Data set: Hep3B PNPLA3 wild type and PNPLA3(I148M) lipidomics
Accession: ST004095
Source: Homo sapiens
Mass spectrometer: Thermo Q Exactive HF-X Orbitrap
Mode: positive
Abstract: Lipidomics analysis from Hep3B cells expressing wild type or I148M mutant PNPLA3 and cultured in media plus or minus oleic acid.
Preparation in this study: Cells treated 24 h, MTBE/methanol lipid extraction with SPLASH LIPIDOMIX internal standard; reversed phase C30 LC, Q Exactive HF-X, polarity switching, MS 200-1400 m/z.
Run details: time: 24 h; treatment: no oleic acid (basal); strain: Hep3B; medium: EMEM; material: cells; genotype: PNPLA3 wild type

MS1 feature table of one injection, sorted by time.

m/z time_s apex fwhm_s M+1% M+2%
758.4724 529 1.1e6 7 52 -
595.4719 529 1.1e6 7 53 -
1022.6621 529 7.1e5 7 58 24
874.5432 530 3.5e6 6 49 20
597.4872 530 2.6e6 6 52 10
857.5166 530 1.2e6 5 54 -
657.5924 533 6.0e6 26 - -
854.5689 533 4.9e6 11 54 20
690.5059 533 2.3e6 42 - -
637.6239 533 1.3e6 24 49 -
738.5288 533 1.8e6 10 50 -
387.2793 533 1.1e6 13 - -
804.5218 533 1.1e6 7 - -
285.2422 533 1.0e6 17 - -
712.5272 533 9.8e5 12 - -
721.5008 533 9.4e5 13 24 -
824.5788 535 1.5e6 12 62 -
865.4957 535 1.3e6 13 49 16
782.5420 535 9.2e5 12 - -
803.5215 536 3.2e6 12 - -
722.5330 536 2.3e6 11 - -
859.4822 536 1.3e6 11 52 22
760.5806 536 9.8e5 180 - -
866.5900 536 8.3e5 10 57 -
573.4877 536 7.0e5 7 50 -
762.5281 536 6.2e5 6 39 -
702.5064 537 5.8e6 16 40 -
900.5590 537 2.9e6 9 64 18
623.5028 537 2.3e6 9 49 15
750.5639 537 2.0e6 10 43 16
883.5329 537 1.1e6 7 46 18
1659.0842 537 1.0e6 8 123 64
649.5188 537 9.0e5 11 58 -
802.5246 537 8.7e5 22 - -
1496.0675 537 6.6e5 6 91 47
697.5250 538 6.2e6 9 44 10
878.5689 538 2.7e6 9 56 18
713.4968 539 6.6e5 10 61 -
712.4903 540 8.1e5 10 - -
782.4963 541 5.8e6 8 49 11
